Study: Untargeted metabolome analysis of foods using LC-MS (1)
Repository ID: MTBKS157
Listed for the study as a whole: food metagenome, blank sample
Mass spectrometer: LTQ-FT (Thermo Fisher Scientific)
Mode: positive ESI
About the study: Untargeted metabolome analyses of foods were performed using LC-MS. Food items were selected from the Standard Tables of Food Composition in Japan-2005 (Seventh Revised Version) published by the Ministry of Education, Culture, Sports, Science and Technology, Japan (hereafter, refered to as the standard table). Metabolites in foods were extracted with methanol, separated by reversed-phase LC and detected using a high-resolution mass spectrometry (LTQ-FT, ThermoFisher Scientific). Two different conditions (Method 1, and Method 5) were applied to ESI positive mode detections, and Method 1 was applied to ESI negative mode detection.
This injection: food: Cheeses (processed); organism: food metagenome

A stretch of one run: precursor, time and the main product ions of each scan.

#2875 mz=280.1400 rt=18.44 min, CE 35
221.0332 29
233.8910 151
262.2410 999

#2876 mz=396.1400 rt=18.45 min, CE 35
149.8440 25
151.0280 23
187.9313 25
205.0917 44
213.9488 244
231.0920 24
249.0251 999
295.2403 40
314.2254 26
332.2909 133
360.2617 40
378.2620 358
387.1806 36
387.9429 21

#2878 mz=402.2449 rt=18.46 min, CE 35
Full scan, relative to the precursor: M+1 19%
242.2785 22
270.2038 105
367.2969 25
368.3272 45
385.2667 999

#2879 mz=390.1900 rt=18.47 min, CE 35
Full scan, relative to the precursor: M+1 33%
148.0282 149
225.1365 56
243.0858 119
354.0796 168
372.1619 999
381.0411 40

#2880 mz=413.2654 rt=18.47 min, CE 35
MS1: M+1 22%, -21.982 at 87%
156.8939 28
170.8699 66
189.0033 122
211.1122 77
266.2229 29
268.8719 43
270.8495 34
283.0891 41
293.0990 21
301.1507 999
322.8080 76
325.1829 38
338.7182 24
349.1645 81
353.4224 62
356.2397 85
371.9419 30
374.9430 29
377.3265 67
395.1182 271
396.3341 26
397.3929 88
404.4830 157

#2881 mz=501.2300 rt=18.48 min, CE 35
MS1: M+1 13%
351.1436 87
369.3759 146
387.2792 234
398.8755 49
465.4434 24
466.3279 93
481.1447 33
483.5507 235
484.4467 999

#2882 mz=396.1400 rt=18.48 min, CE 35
149.9826 22
151.0406 50
167.8016 49
187.8657 33
205.2035 50
213.9599 338
231.0682 25
248.9897 999
295.1615 45
314.2140 36
332.2380 143
350.2776 23
360.0746 53
363.8971 27
378.1602 355

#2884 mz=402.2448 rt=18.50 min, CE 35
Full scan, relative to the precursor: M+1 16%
242.2841 24
270.2140 90
367.2911 23
368.3341 52
385.2817 999

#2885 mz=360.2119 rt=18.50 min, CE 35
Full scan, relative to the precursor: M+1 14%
148.0020 59
185.0826 158
213.0931 999
247.2695 29
342.0748 44
343.1425 43

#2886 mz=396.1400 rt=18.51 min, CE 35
204.8242 24
213.9062 321
231.0347 31
231.9694 22
249.0762 999
295.1494 55
332.1848 133
360.1093 44
378.1049 351
387.4510 60

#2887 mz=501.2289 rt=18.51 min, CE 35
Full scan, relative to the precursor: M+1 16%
197.8744 30
351.3088 59
369.3822 58
381.1384 36
387.4498 80
394.9482 49
466.2948 56
483.6592 376
484.3802 999

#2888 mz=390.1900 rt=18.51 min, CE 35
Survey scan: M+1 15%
148.0521 191
224.9896 39
243.0242 100
354.1006 151
372.1214 999
381.0375 165
381.8538 26

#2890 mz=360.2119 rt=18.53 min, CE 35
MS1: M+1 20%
148.0145 80
185.0924 162
213.0299 999
342.1259 22
342.9890 38

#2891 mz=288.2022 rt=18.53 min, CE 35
140.0351 39
156.1293 124
157.0529 77
158.0509 55
175.1208 427
224.9948 20
226.0510 31
228.1942 78
229.2219 145
253.1917 123
258.0771 20
270.1629 246
271.2699 999

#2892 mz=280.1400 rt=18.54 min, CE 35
220.8724 21
233.8475 142
244.0793 26
262.1847 999

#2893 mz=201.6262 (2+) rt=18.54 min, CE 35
132.9698 290
173.8121 37
182.9663 24
193.0167 593
270.1631 999
385.3116 499

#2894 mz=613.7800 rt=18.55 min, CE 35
271.9175 129
428.1376 285
430.3660 341
433.3730 280
448.0106 285
466.2555 220
485.4857 272
495.1540 339
516.3716 981
524.5450 577
533.9565 463
553.6031 174
570.2224 103
576.7851 602
595.5657 388
597.5932 999

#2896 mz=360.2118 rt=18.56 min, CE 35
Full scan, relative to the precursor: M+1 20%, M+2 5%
148.0063 58
185.1232 207
213.0464 999

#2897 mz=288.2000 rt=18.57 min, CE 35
140.1424 23
156.1787 135
157.1016 73
158.0663 50
175.0467 364
226.1791 53
228.1904 100
229.2683 166
230.2223 32
242.1448 24
253.2495 134
254.2732 28
270.2746 433
271.2294 999
279.1689 176

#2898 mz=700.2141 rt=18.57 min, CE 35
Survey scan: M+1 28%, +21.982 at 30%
257.1234 96
258.0530 75
275.1575 99
328.0436 54
386.0558 33
404.0876 53
408.0718 20
426.3170 92
438.2601 23
443.2712 46
456.2297 280
474.5290 21
536.1541 26
554.0881 567
584.4731 127
585.4506 89
602.3134 999
661.9570 23
682.1343 111
683.2860 78

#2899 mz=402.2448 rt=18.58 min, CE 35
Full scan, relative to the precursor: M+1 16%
270.2242 24
271.2739 83
369.2605 74
384.9873 34
386.3707 999

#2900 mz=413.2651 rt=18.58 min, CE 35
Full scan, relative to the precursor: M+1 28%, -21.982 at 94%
170.8558 27
177.0173 56
215.2755 37
277.7619 114
285.0797 32
301.2006 999
314.9370 20
321.8379 46
339.8608 31
347.2625 50
352.7345 274
356.1256 81
363.3650 82
364.9667 141
369.0928 46
370.9007 42
371.9016 104
390.2884 32
395.0385 108
396.3948 29
404.1726 213

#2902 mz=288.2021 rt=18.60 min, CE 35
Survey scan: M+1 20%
140.0537 42
156.0975 100
157.0384 125
158.0491 73
175.0549 467
225.0614 35
226.1084 74
241.9352 40
253.2408 124
254.1979 23
261.0857 22
270.2030 406
271.2564 999
279.2166 74
280.0747 34

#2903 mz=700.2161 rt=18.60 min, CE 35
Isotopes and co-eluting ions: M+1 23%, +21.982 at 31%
258.2148 56
275.2217 208
366.0250 32
426.1644 56
456.2288 185
508.4036 25
554.0861 250
584.5206 65
585.4080 126
602.3079 999
610.9667 24
663.8095 65
681.3240 37
682.3622 89
683.2028 38

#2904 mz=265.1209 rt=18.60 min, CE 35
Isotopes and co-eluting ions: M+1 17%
165.9625 999
183.1594 23
201.0851 478
229.7564 73
247.1185 135

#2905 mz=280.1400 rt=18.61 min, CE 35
233.9702 169
262.0912 999
265.0691 23

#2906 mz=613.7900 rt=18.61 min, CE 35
226.0737 218
399.2562 767
418.1127 627
422.0314 999
434.1426 945
481.9899 349
484.9471 199
494.9283 413
496.8762 246
516.0833 810
525.9348 744
567.5777 391
568.6587 464
576.9476 198
579.5027 176
583.9653 229
595.3055 464
600.0964 293

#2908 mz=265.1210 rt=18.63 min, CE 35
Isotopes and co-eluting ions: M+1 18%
165.9885 999
183.0330 28
201.1323 451
229.8613 104
247.0920 102

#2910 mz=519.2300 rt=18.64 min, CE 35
215.2516 39
225.1139 407
241.1274 147
242.7800 32
259.1481 781
263.1065 40
277.0849 609
325.8362 226
344.0983 75
354.1863 902
368.1584 39
372.2340 575
378.9525 50
388.1180 40
401.1552 53
404.4353 26
421.1747 109
427.0629 24
429.0661 170
447.3978 24
455.3736 103
465.3267 141
474.9879 29
480.9960 56
482.8715 255
501.2068 999

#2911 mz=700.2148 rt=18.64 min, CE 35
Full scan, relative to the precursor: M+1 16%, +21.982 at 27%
257.1080 86
275.0122 41
352.2542 24
426.1393 83
428.2306 39
456.3779 271
508.7614 47
548.9694 36
554.2161 458
568.1419 30
584.2541 148
585.3691 72
602.2607 999
650.6497 24
682.2094 148

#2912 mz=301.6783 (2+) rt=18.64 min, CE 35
132.1098 49
196.9613 38
216.2406 21
228.2614 68
255.9304 191
269.9684 124
272.3291 21
278.6009 202
280.0782 49
283.3776 64
284.2943 241
292.8941 999
293.6937 22
342.1128 44
375.0627 73
471.3490 761
472.0705 23
585.2737 24

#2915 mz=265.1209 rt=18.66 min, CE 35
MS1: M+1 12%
165.9905 999
201.0577 461
230.0791 75
247.0666 94
248.2074 26

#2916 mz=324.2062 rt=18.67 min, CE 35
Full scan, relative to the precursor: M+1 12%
190.0257 20
212.1687 28
233.9616 42
268.1257 999
279.8324 26
305.8817 47

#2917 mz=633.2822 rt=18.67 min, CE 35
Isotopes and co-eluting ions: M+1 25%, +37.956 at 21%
368.1737 69
376.3838 70
441.2379 25
468.6597 27
469.3201 23
479.2238 30
487.1902 61
496.2979 230
514.2363 76
575.3533 24
580.0052 32
589.1349 27
597.3177 999
598.2755 127
615.3224 501
616.2653 29

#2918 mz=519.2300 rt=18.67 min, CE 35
147.8370 56
194.9902 45
197.0045 119
213.8739 51
225.0959 439
241.2169 335
243.0515 46
243.8239 40
259.0539 939
277.1478 837
280.0829 71
299.8657 41
326.0619 33
354.1839 999
372.1623 205
392.7434 37
420.9313 144
428.8248 106
440.1458 77
446.9267 139
455.2853 60
465.4273 68
474.1422 42
483.1545 283
496.2890 99
501.2532 689
502.7462 78
510.5340 29

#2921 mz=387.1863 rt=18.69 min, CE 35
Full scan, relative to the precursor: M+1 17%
129.0181 233
130.0520 456
147.0645 999
195.1191 25
213.0561 86
222.9421 31
240.1444 113
241.0325 123
258.0433 119
276.1454 40
286.2000 92
306.2357 39
324.0391 241
325.2578 117
338.7021 23
341.0972 30
351.2514 101
352.2955 26
368.3716 21
369.2684 351
370.2135 510
371.7352 23
378.3986 28
379.3958 20

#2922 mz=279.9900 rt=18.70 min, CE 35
233.9897 919
244.0992 32
262.1027 999

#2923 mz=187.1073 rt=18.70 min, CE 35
116.0471 999

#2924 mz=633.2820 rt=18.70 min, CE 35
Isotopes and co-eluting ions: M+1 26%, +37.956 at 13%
257.0254 54
341.2407 28
368.2191 69
374.0316 22
376.1338 31
386.1168 22
441.2857 106
451.2538 23
469.2607 60
479.2364 22
482.9113 23
486.8448 35
487.4652 22
496.2822 285
514.2875 53
535.3218 37
540.9647 32
580.3885 56
589.1835 90
597.3519 999
598.3400 78
615.2269 776

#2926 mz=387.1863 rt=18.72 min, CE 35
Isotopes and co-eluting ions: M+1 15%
128.9990 232
130.0535 439
147.0151 999
195.0471 25
213.0091 27
222.0463 42
222.9929 45
240.1388 41
241.1082 101
257.7962 33
276.1820 48
286.3147 63
306.2676 38
324.0935 135
333.1251 26
341.9978 35
351.1974 105
359.3823 33
369.3271 341
370.2204 428
378.1930 66
379.4336 35

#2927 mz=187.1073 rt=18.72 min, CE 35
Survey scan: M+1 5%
115.9400 999

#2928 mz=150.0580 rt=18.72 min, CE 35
103.9250 297
132.9183 999

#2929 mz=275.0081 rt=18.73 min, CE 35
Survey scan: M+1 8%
187.0401 33
232.1614 31
233.9297 999
251.2576 28
258.1282 91

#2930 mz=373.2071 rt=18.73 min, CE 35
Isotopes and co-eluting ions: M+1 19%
129.0555 45
147.1653 37
158.0800 70
171.0280 52
175.0953 999
187.1291 259
199.0978 141
214.9535 36
223.9962 47
226.0677 68
239.0437 41
242.2114 51
257.1570 116
275.1928 46
283.1121 74
299.2720 52
309.3191 36
321.3079 49
326.9113 296
329.3639 79
337.3861 108
338.3574 568
351.7405 53
355.2022 203
355.8035 64
364.4051 890
365.4192 76
367.0853 56

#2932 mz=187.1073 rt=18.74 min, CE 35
115.9200 999

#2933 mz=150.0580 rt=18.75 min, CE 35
103.9088 294
132.9000 999

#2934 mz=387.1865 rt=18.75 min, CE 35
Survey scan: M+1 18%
128.9993 351
130.0298 395
147.0063 999
202.1664 24
213.1307 79
222.2043 77
223.0459 64
237.1288 22
240.1270 257
241.1426 129
258.1608 127
268.1253 22
276.3453 34
286.1844 99
306.2688 58
321.1646 23
324.2243 82
325.2101 121
333.1985 58
342.2148 65
351.1367 70
352.2851 53
359.3383 28
365.6780 34
369.2072 523
370.1624 751
372.9874 25
379.3898 127

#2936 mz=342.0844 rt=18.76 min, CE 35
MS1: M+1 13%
260.2025 22
278.0221 33
313.2714 52
324.1693 80
333.2210 999
334.2992 25
335.8027 37

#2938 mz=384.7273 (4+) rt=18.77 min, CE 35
227.1956 28
244.0995 21
341.4667 127
348.4137 383
352.5784 57
369.0954 37
370.3480 22
373.5772 328
374.5877 28
422.7245 20
426.1845 33
428.4050 22
431.8940 999
456.3482 22
464.2221 380
469.9008 548
501.0409 33
507.2879 597
509.4129 24
519.4150 20
569.2784 23
647.0981 47

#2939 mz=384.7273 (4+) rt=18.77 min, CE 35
227.1400 32
244.1657 21
341.4568 115
348.4268 409
352.6026 53
369.2884 28
373.5917 292
374.3980 40
376.0661 35
422.6508 31
426.1322 33
431.9114 999
456.5273 34
464.2713 378
470.0064 501
500.8589 35
507.3053 647
509.2187 29
519.3317 24
569.5100 20
647.2054 44

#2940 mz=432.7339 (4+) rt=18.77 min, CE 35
251.4351 128
365.4950 70
370.1389 72
379.2176 62
379.9603 130
382.2814 104
383.5086 50
388.1340 741
388.9837 161
395.0448 165
414.3083 49
416.8892 138
417.5241 89
420.5777 165
422.8419 224
426.1971 999
426.9584 48
447.7208 111
456.8113 102
498.1728 59
501.5457 74
519.4128 290
520.3958 250
521.2759 68
564.4702 47
565.3892 61
609.2808 61
618.2119 62
